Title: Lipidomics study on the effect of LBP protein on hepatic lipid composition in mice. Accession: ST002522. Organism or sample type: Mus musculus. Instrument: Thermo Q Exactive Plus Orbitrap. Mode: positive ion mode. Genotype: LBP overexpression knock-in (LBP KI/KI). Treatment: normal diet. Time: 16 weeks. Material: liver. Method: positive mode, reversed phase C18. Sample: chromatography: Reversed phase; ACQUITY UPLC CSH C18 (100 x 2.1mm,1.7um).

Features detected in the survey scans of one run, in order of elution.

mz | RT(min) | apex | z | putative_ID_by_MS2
218.944 | 16.80 | 3.3e6 | - |
1684.466 | 16.80 | 3.3e6 | 1 |
1653.492 | 16.80 | 3.0e6 | 1 |
218.700 | 16.80 | 2.4e6 | - |
601.521 | 16.80 | 2.4e6 | - |
212.441 | 16.80 | 2.4e6 | - |
212.196 | 16.80 | 1.8e6 | - |
879.744 | 16.82 | 3.3e7 | 1 | C55H100O6 [M+Na]+
853.728 | 16.82 | 2.4e7 | 1 |
958.882 | 16.82 | 1.6e7 | 1 |
932.866 | 16.82 | 1.4e7 | 1 |
944.866 | 16.82 | 1.2e7 | 1 |
918.851 | 16.82 | 1.1e7 | 1 |
928.834 | 16.82 | 5.7e6 | 1 |
1710.479 | 16.82 | 4.1e6 | 1 |
895.717 | 16.82 | 3.8e6 | 1 |
930.848 | 16.82 | 3.1e6 | 1 |
1679.510 | 16.82 | 2.7e6 | 1 |
984.899 | 16.82 | 2.7e6 | 1 |
869.702 | 16.82 | 2.6e6 | 1 |
1736.493 | 16.82 | 2.5e6 | 1 |
1705.524 | 16.82 | 2.4e6 | 1 |
970.884 | 16.82 | 2.1e6 | 1 |
905.760 | 16.84 | 9.0e6 | 1 | C57H102O6 [M+Na]+
927.823 | 16.84 | 5.9e6 | - |
841.729 | 16.92 | 5.9e6 | 1 |
931.776 | 16.92 | 3.5e6 | 1 |
810.758 | 16.95 | 6.0e7 | 1 |
815.713 | 16.95 | 1.9e7 | 1 |
836.774 | 16.95 | 1.6e7 | 1 | TG 49:1, C52H98O6 [M+NH4]+
862.789 | 16.95 | 1.1e7 | 1 |
838.787 | 16.95 | 9.9e6 | 1 |
888.805 | 16.95 | 7.2e6 | 1 | TG 53:3, C56H102O6 [M+NH4]+
867.745 | 16.95 | 3.6e6 | 1 |
895.856 | 16.95 | 2.9e6 | 1 |
893.760 | 16.95 | 2.4e6 | 1 |
831.688 | 16.95 | 1.7e6 | 1 |
369.353 | 16.97 | 2.9e6 | - | C27H45+
952.833 | 16.97 | 2.2e6 | 1 | C61H110NO6+
926.820 | 17.01 | 8.0e6 | - | TG 56:5, C59H104O6 [M+NH4]+
1688.496 | 17.04 | 6.1e6 | 1 |
907.775 | 17.04 | 3.3e6 | - |
876.804 | 17.06 | 3.9e8 | 1 | TG 52:2, C55H102O6 [M+NH4]+
902.820 | 17.06 | 7.0e7 | 1 | TG 54:3, C57H104O6 [M+NH4]+
920.867 | 17.06 | 4.8e7 | 1 |
934.882 | 17.06 | 4.5e7 | 1 |
855.743 | 17.06 | 3.5e7 | 1 |
906.849 | 17.06 | 9.5e6 | 1 | C57H112NO6+
1662.478 | 17.06 | 9.5e6 | 1 |
946.883 | 17.06 | 8.5e6 | 1 |
961.902 | 17.06 | 6.3e6 | 1 |
1709.556 | 17.06 | 6.2e6 | 1 |
871.718 | 17.06 | 4.7e6 | - |
219.198 | 17.06 | 4.3e6 | - |
891.815 | 17.06 | 4.0e6 | - |
603.537 | 17.06 | 2.9e6 | - | C39H72O5 [M+H-H2O]+
850.788 | 17.07 | 2.0e9 | 1 |
894.851 | 17.07 | 8.8e7 | 1 |
908.867 | 17.07 | 8.5e7 | 1 |
1657.527 | 17.07 | 6.8e7 | 1 |
577.521 | 17.07 | 3.5e7 | 1 |
1683.542 | 17.07 | 2.7e7 | 1 |
212.694 | 17.07 | 2.2e7 | 2 |
212.700 | 17.07 | 1.4e7 | 2 |
212.944 | 17.07 | 1.3e7 | - |
212.951 | 17.07 | 8.4e6 | - |
882.841 | 17.07 | 3.1e6 | - |
219.204 | 17.07 | 2.6e6 | - |
219.454 | 17.07 | 1.9e6 | - |
824.773 | 17.09 | 4.2e9 | 1 |
551.505 | 17.09 | 1.7e8 | 1 |
1631.512 | 17.09 | 1.5e8 | 1 |
206.190 | 17.09 | 4.3e7 | 2 |
206.196 | 17.09 | 3.1e7 | 2 |
206.440 | 17.09 | 2.3e7 | - |
206.447 | 17.09 | 1.6e7 | - |
579.535 | 17.09 | 6.2e6 | 1 |
301.544 | 17.09 | 5.4e6 | - |
523.474 | 17.09 | 3.6e6 | - | C33H63O4+
313.274 | 17.09 | 3.2e6 | - | C19H37O3+
960.899 | 17.11 | 6.4e6 | - |
219.449 | 17.11 | 2.5e6 | - |
881.760 | 17.13 | 1.1e7 | 1 |
1636.464 | 17.13 | 9.4e6 | 1 |
928.834 | 17.13 | 5.9e6 | 1 |
845.704 | 17.13 | 4.4e6 | 1 |
829.728 | 17.15 | 3.4e7 | 1 |
848.773 | 17.17 | 3.3e6 | - | TG 50:2, C53H98O6 [M+NH4]+
954.851 | 17.19 | 1.8e6 | - |
864.804 | 17.21 | 1.1e8 | 1 | TG 51:1, C54H102O6 [M+NH4]+
869.760 | 17.21 | 1.0e7 | 1 |
890.820 | 17.21 | 9.9e6 | 1 | TG 53:2, C56H104O6 [M+NH4]+
892.834 | 17.21 | 8.8e6 | 1 |
1645.527 | 17.21 | 3.3e6 | 1 |
1691.517 | 17.21 | 2.8e6 | - |
1676.496 | 17.21 | 2.2e6 | 1 |
916.836 | 17.21 | 1.8e6 | 1 |
838.789 | 17.23 | 3.4e8 | 1 | TG 49:0, C52H100O6 [M+NH4]+
843.744 | 17.23 | 2.9e7 | 1 |
565.521 | 17.23 | 6.5e6 | 1 | C36H69O4+
1665.501 | 17.23 | 5.7e6 | 1 |
1660.546 | 17.23 | 4.2e6 | 1 |
209.694 | 17.23 | 3.8e6 | - |
1650.483 | 17.23 | 3.7e6 | 1 |
859.718 | 17.23 | 3.3e6 | 1 |
209.700 | 17.23 | 2.3e6 | - |
860.809 | 17.23 | 2.3e6 | 1 |
209.944 | 17.23 | 2.2e6 | - |
883.775 | 17.30 | 3.5e7 | 1 |
796.742 | 17.30 | 8.6e6 | - | TG 46:0, C49H94O6 [M+NH4]+
1685.557 | 17.30 | 3.5e6 | 1 |
822.758 | 17.30 | 3.3e6 | 1 | TG 48:1, C51H96O6 [M+NH4]+
909.791 | 17.30 | 2.0e6 | - |
906.848 | 17.31 | 5.4e7 | 1 |
948.899 | 17.31 | 5.1e7 | 1 |
904.836 | 17.31 | 4.9e7 | - | TG 54:2, C57H106O6 [M+NH4]+
905.837 | 17.31 | 4.8e7 | - |
962.915 | 17.31 | 4.8e7 | 1 |
1739.606 | 17.31 | 1.5e7 | 1 |
1719.549 | 17.31 | 1.1e7 | - |
930.852 | 17.31 | 7.3e6 | 1 |
878.820 | 17.34 | 2.0e9 | 1 | TG 52:1, C55H104O6 [M+NH4]+
1713.590 | 17.34 | 6.8e7 | 1 |
219.701 | 17.34 | 2.2e7 | 2 |
605.553 | 17.34 | 1.9e7 | 1 | C39H73O4+
577.521 | 17.34 | 1.7e7 | 1 | C37H69O4+
219.708 | 17.34 | 1.4e7 | - |
219.952 | 17.34 | 1.4e7 | - |
219.959 | 17.34 | 8.3e6 | - |
313.275 | 17.34 | 3.2e6 | - |
213.950 | 17.34 | 2.6e6 | - |
852.805 | 17.35 | 4.9e9 | 1 |
1687.574 | 17.35 | 2.0e8 | 1 |
579.537 | 17.35 | 1.4e8 | 1 |
551.506 | 17.35 | 7.5e7 | 1 |
213.198 | 17.35 | 5.3e7 | 2 |
213.204 | 17.35 | 3.6e7 | 2 |
213.448 | 17.35 | 3.1e7 | - |
213.455 | 17.35 | 2.1e7 | - |
301.547 | 17.35 | 1.9e7 | - |
852.362 | 17.35 | 5.9e6 | - |
922.883 | 17.37 | 9.9e7 | 1 |
936.899 | 17.37 | 9.5e7 | 1 |
341.306 | 17.37 | 2.1e6 | - |
857.760 | 17.41 | 3.5e7 | 1 |
1692.525 | 17.41 | 1.1e7 | 1 |
873.735 | 17.41 | 4.6e6 | 1 |
1660.544 | 17.41 | 4.1e6 | 1 |
1718.538 | 17.41 | 3.7e6 | - |
848.774 | 17.41 | 2.4e6 | - | TG 50:2, C53H98O6 [M+NH4]+
864.804 | 17.45 | 2.2e6 | - |
866.820 | 17.47 | 5.0e8 | 1 |
892.836 | 17.47 | 6.7e7 | 1 | TG 53:1, C56H106O6 [M+NH4]+
871.775 | 17.47 | 2.2e7 | 1 |
1701.590 | 17.47 | 6.8e6 | 1 |
565.521 | 17.47 | 5.3e6 | - | C36H69O4+
593.553 | 17.47 | 5.3e6 | 1 | C38H73O4+
1706.544 | 17.47 | 4.9e6 | 1 |
216.701 | 17.47 | 4.8e6 | - |
920.867 | 17.47 | 4.1e6 | - |
1720.558 | 17.47 | 3.7e6 | 1 |
897.791 | 17.47 | 3.7e6 | 1 |
216.708 | 17.47 | 3.5e6 | - |
888.841 | 17.47 | 2.9e6 | 1 |
216.952 | 17.47 | 2.9e6 | - |
1673.562 | 17.47 | 2.7e6 | 1 |
1733.565 | 17.47 | 2.6e6 | - |
839.792 | 17.47 | 2.5e6 | 1 |
1678.514 | 17.47 | 2.0e6 | - |
919.850 | 17.47 | 1.8e6 | - |
1727.605 | 17.47 | 1.8e6 | 1 |
862.826 | 17.49 | 2.8e6 | 1 |
829.729 | 17.51 | 1.1e7 | - |
824.773 | 17.53 | 1.7e8 | 1 |
850.790 | 17.53 | 7.1e7 | 1 |
876.805 | 17.53 | 1.2e7 | - | TG 52:2, C55H102O6 [M+NH4]+
934.883 | 17.55 | 1.2e7 | 1 | C59H116NO6+
990.949 | 17.55 | 1.1e7 | 1 |
976.932 | 17.55 | 1.0e7 | 1 |
932.867 | 17.55 | 6.3e6 | 1 | TG 56:2, C59H110O6 [M+NH4]+
912.809 | 17.55 | 4.6e6 | - |
1741.623 | 17.55 | 3.7e6 | 1 |
906.851 | 17.57 | 4.5e8 | 1 | TG 54:1, C57H108O6 [M+NH4]+
1769.654 | 17.57 | 1.6e7 | 1 |
1749.594 | 17.57 | 1.1e7 | - |
921.866 | 17.57 | 6.7e6 | - |
605.553 | 17.57 | 6.1e6 | 1 | C39H73O4+
226.709 | 17.57 | 4.9e6 | - |
901.766 | 17.57 | 4.1e6 | 1 |
984.888 | 17.57 | 2.7e6 | 1 |
880.836 | 17.59 | 4.7e9 | 1 | TG 52:0, C55H106O6 [M+NH4]+
1743.637 | 17.59 | 1.7e8 | 1 |
950.915 | 17.59 | 1.1e8 | 1 |
964.930 | 17.59 | 1.0e8 | 1 |
579.537 | 17.59 | 1.0e8 | 1 |
607.569 | 17.59 | 5.9e7 | 1 | C39H75O4+
220.205 | 17.59 | 5.1e7 | 2 |
220.212 | 17.59 | 3.3e7 | 2 |
220.456 | 17.59 | 3.1e7 | - |
220.463 | 17.59 | 1.9e7 | - |
881.309 | 17.59 | 5.5e6 | 1 |
220.958 | 17.59 | 2.2e6 | - |
301.543 | 17.61 | 8.2e6 | - |
885.791 | 17.62 | 2.6e7 | 1 |
1715.605 | 17.62 | 1.2e7 | 1 |
1748.589 | 17.62 | 8.4e6 | - |
1750.600 | 17.62 | 6.3e6 | - |
301.548 | 17.62 | 5.0e6 | - |
962.914 | 17.66 | 4.1e6 | - |
849.777 | 17.66 | 2.2e6 | - |
852.805 | 17.68 | 4.1e8 | 1 |
894.851 | 17.68 | 1.6e8 | 1 | TG 53:0, C56H108O6 [M+NH4]+
878.821 | 17.68 | 1.3e8 | 1 | TG 52:1, C55H104O6 [M+NH4]+
857.760 | 17.68 | 1.9e7 | 1 |
920.868 | 17.68 | 7.7e6 | - |
899.806 | 17.68 | 7.5e6 | 1 |
883.776 | 17.68 | 6.4e6 | 1 |
1720.559 | 17.68 | 4.1e6 | 1 |
1729.621 | 17.68 | 3.3e6 | 1 |
1692.528 | 17.68 | 3.3e6 | 1 |
213.204 | 17.68 | 2.7e6 | - |
213.448 | 17.68 | 2.7e6 | - |
1757.651 | 17.68 | 2.5e6 | 1 |
904.835 | 17.68 | 2.5e6 | - |
1714.594 | 17.68 | 2.2e6 | - |
893.835 | 17.68 | 2.1e6 | - |
593.553 | 17.68 | 2.1e6 | - | C38H73O4+
873.735 | 17.68 | 1.9e6 | - |
823.762 | 17.68 | 1.9e6 | - |
890.857 | 17.70 | 2.3e6 | 1 |
934.883 | 17.76 | 2.6e7 | 1 |
960.900 | 17.76 | 2.5e6 | 1 | C61H118NO6+
868.827 | 17.76 | 2.1e6 | - |
892.834 | 17.76 | 1.8e6 | - |
908.867 | 17.79 | 1.5e9 | 1 | TG 54:0, C57H110O6 [M+NH4]+
936.898 | 17.79 | 4.2e7 | 1 |
992.962 | 17.79 | 4.2e7 | 1 |
607.569 | 17.79 | 4.0e7 | 1 | C39H75O4+
978.946 | 17.79 | 4.0e7 | 1 |
913.823 | 17.79 | 2.7e7 | 1 |
227.213 | 17.79 | 1.6e7 | 2 |
227.464 | 17.79 | 1.0e7 | - |
227.220 | 17.79 | 1.0e7 | - |
876.805 | 17.79 | 8.9e6 | - | TG 52:2, C55H102O6 [M+NH4]+
227.471 | 17.79 | 6.8e6 | - |
929.794 | 17.79 | 3.6e6 | - |
1771.666 | 17.81 | 7.9e6 | 1 |
949.896 | 17.81 | 3.8e6 | - |
1745.646 | 17.81 | 3.4e6 | 1 |
1776.620 | 17.83 | 3.0e6 | 1 |
885.791 | 17.85 | 1.7e7 | 1 |
839.792 | 17.85 | 2.4e6 | - |
922.884 | 17.89 | 2.3e7 | 1 | C58H116NO6+
883.776 | 17.89 | 8.6e6 | - |
857.760 | 17.91 | 2.3e7 | 1 |
1687.573 | 17.91 | 4.7e6 | 1 |
822.758 | 17.91 | 3.7e6 | 1 | TG 48:1, C51H96O6 [M+NH4]+
1692.528 | 17.91 | 3.5e6 | 1 |
213.198 | 17.91 | 3.4e6 | 2 |
856.817 | 17.91 | 2.3e6 | - |
852.709 | 17.91 | 2.2e6 | - |
873.735 | 17.91 | 2.2e6 | 1 |
852.901 | 17.91 | 1.9e6 | 1 |
962.915 | 17.95 | 7.4e6 | 1 | C61H120NO6+
936.899 | 17.97 | 3.6e7 | 1 |
941.855 | 17.97 | 3.3e6 | - |
824.773 | 18.01 | 1.3e8 | 1 |
1049.931 | 18.05 | 2.5e6 | 1 |
1071.913 | 18.05 | 2.0e6 | 1 |
1066.958 | 18.07 | 1.4e7 | 1 |
884.779 | 18.10 | 4.4e6 | - |
793.689 | 18.10 | 2.5e6 | 1 |
990.948 | 18.11 | 2.5e6 | 1 |
992.960 | 18.13 | 2.2e6 | 1 |
964.930 | 18.16 | 1.5e7 | 1 |
1263.192 | 18.22 | 2.5e6 | 1 |
1094.989 | 18.24 | 1.9e6 | 1 |
992.962 | 18.31 | 7.2e6 | 1 |
1066.958 | 18.40 | 1.5e7 | 1 |
1151.052 | 18.40 | 2.6e6 | 1 |
1331.253 | 18.40 | 1.8e6 | 1 |
1020.994 | 18.46 | 2.3e6 | 1 | TG 62:0, C65H126O6 [M+NH4]+
1049.026 | 18.62 | 2.8e6 | 1 |
768.711 | 18.62 | 1.9e6 | 1 |
801.697 | 18.66 | 8.6e6 | 1 |
827.714 | 18.66 | 2.8e6 | 1 |
796.742 | 18.68 | 9.1e7 | 1 | TG 46:0, C49H94O6 [M+NH4]+
848.774 | 18.68 | 3.0e7 | 1 | TG 50:2, C53H98O6 [M+NH4]+
822.758 | 18.68 | 2.7e7 | 1 | TG 48:1, C51H96O6 [M+NH4]+
874.789 | 18.68 | 4.8e6 | 1 |
523.474 | 18.68 | 2.2e6 | - |
855.744 | 18.70 | 1.4e7 | 1 |
810.758 | 18.70 | 8.1e6 | 1 |
881.763 | 18.70 | 2.8e6 | 1 |
836.773 | 18.70 | 2.7e6 | 1 | TG 49:1, C52H98O6 [M+NH4]+
824.774 | 18.72 | 1.2e9 | 1 |
850.789 | 18.72 | 4.2e8 | 1 |
876.805 | 18.72 | 6.0e7 | 1 | TG 52:2, C55H102O6 [M+NH4]+
551.506 | 18.72 | 4.4e7 | 1 |
894.852 | 18.72 | 4.2e7 | 1 | C56H112NO6+
1631.512 | 18.72 | 2.5e7 | 1 |
829.728 | 18.72 | 2.1e7 | 1 |
206.190 | 18.72 | 1.2e7 | 2 |
934.883 | 18.72 | 1.2e7 | 1 | C59H116NO6+
920.868 | 18.72 | 1.0e7 | 1 |
206.196 | 18.72 | 8.7e6 | - |
206.441 | 18.72 | 6.8e6 | - |
577.521 | 18.72 | 6.7e6 | 1 |
1636.466 | 18.72 | 6.4e6 | 1 |
206.447 | 18.72 | 4.6e6 | - |
212.694 | 18.72 | 4.4e6 | - |
1662.480 | 18.72 | 4.1e6 | 1 |
1683.544 | 18.72 | 3.4e6 | 1 |
845.704 | 18.72 | 2.9e6 | - |
212.700 | 18.72 | 2.8e6 | - |
212.944 | 18.72 | 2.6e6 | - |
902.819 | 18.72 | 2.4e6 | 1 |
301.542 | 18.72 | 2.2e6 | - |
212.951 | 18.72 | 1.7e6 | - |
838.789 | 18.74 | 3.6e7 | 1 | TG 49:0, C52H100O6 [M+NH4]+
1659.540 | 18.74 | 1.2e7 | 1 |
864.805 | 18.74 | 1.2e7 | 1 | TG 51:1, C54H102O6 [M+NH4]+
878.820 | 18.76 | 6.0e8 | 1 |
948.899 | 18.76 | 2.0e7 | 1 |
962.915 | 18.76 | 1.8e7 | 1 |
904.836 | 18.76 | 1.4e7 | 1 | TG 54:2, C57H106O6 [M+NH4]+
883.775 | 18.76 | 8.8e6 | 1 |
219.701 | 18.76 | 6.2e6 | - |
219.952 | 18.76 | 4.1e6 | - |
219.708 | 18.76 | 3.8e6 | - |
1718.540 | 18.76 | 3.0e6 | 1 |
1739.604 | 18.76 | 2.9e6 | - |
219.959 | 18.76 | 2.5e6 | - |
852.805 | 18.78 | 1.7e9 | 1 |
936.899 | 18.78 | 6.6e7 | 1 |
922.883 | 18.78 | 6.1e7 | 1 | C58H116NO6+
1687.574 | 18.78 | 5.1e7 | 1 |
579.537 | 18.78 | 4.2e7 | 1 |
1713.590 | 18.78 | 1.9e7 | 1 |
857.759 | 18.78 | 1.8e7 | 1 |
213.198 | 18.78 | 1.8e7 | 2 |
213.204 | 18.78 | 1.2e7 | 2 |
213.448 | 18.78 | 1.0e7 | - |
893.835 | 18.78 | 7.2e6 | - |
213.455 | 18.78 | 6.8e6 | - |
853.904 | 18.78 | 6.2e6 | - |
1692.524 | 18.78 | 5.1e6 | 1 |
605.554 | 18.78 | 4.2e6 | 1 | C39H73O4+
873.735 | 18.78 | 2.6e6 | - |
228.106 | 18.78 | 2.1e6 | - |
866.821 | 18.80 | 4.1e7 | 1 |
892.836 | 18.80 | 6.5e6 | - |
301.546 | 18.80 | 3.4e6 | - |
906.851 | 18.82 | 8.4e7 | 1 | TG 54:1, C57H108O6 [M+NH4]+
1741.618 | 18.82 | 4.5e6 | 1 |
1720.556 | 18.82 | 2.8e6 | 1 |
990.948 | 18.82 | 2.2e6 | - |
313.275 | 18.82 | 1.9e6 | - | C19H37O3+
880.836 | 18.84 | 1.0e9 | 1 |
964.930 | 18.84 | 3.4e7 | 1 |
950.914 | 18.84 | 3.0e7 | 1 |
1743.636 | 18.84 | 2.0e7 | 1 |
885.791 | 18.84 | 1.9e7 | 1 |
607.569 | 18.84 | 1.1e7 | 1 | C39H75O4+
220.205 | 18.84 | 1.1e7 | - |
220.212 | 18.84 | 7.0e6 | - |
1748.586 | 18.84 | 6.4e6 | 1 |
220.456 | 18.84 | 6.2e6 | - |
220.463 | 18.84 | 4.0e6 | - |
279.160 | 18.84 | 3.2e6 | - | C16H23O4+
896.857 | 18.86 | 3.4e6 | - |
978.946 | 18.88 | 2.8e6 | 1 | C62H124NO6+
908.866 | 18.90 | 9.3e7 | 1 |
913.823 | 18.90 | 8.1e6 | 1 |
992.963 | 18.90 | 3.5e6 | 1 |
829.729 | 19.21 | 5.1e6 | 1 |
855.745 | 19.86 | 2.7e6 | - |
876.806 | 20.54 | 4.2e6 | 1 | TG 52:2, C55H102O6 [M+NH4]+
874.791 | 20.54 | 2.6e6 | 1 |
226.953 | 20.60 | 3.0e6 | 1 |
852.806 | 21.03 | 4.9e6 | 1 |
876.806 | 21.03 | 4.0e6 | 1 | TG 52:2, C55H102O6 [M+NH4]+
880.837 | 21.03 | 3.0e6 | 1 | TG 52:0, C55H106O6 [M+NH4]+
874.790 | 21.03 | 2.9e6 | 1 |
824.775 | 21.03 | 2.7e6 | 1 |
878.820 | 21.03 | 2.2e6 | 1 |
857.762 | 21.03 | 2.1e6 | 1 |
881.762 | 21.03 | 1.9e6 | 1 |
391.286 | 22.55 | 2.4e6 | 1 |
758.574 | 22.65 | 1.8e6 | 1 | PC 34:2, C42H80NO8P [M+H]+
758.574 | 23.67 | 9.0e6 | - | PC 34:2, C42H80NO8P [M+H]+
760.588 | 23.67 | 6.7e6 | - | PC 34:1, C42H82NO8P [M+H]+
782.574 | 23.67 | 5.0e6 | - |
806.574 | 23.67 | 3.6e6 | - | C46H81NO8P+
786.604 | 23.67 | 3.6e6 | - | C44H85NO8P+
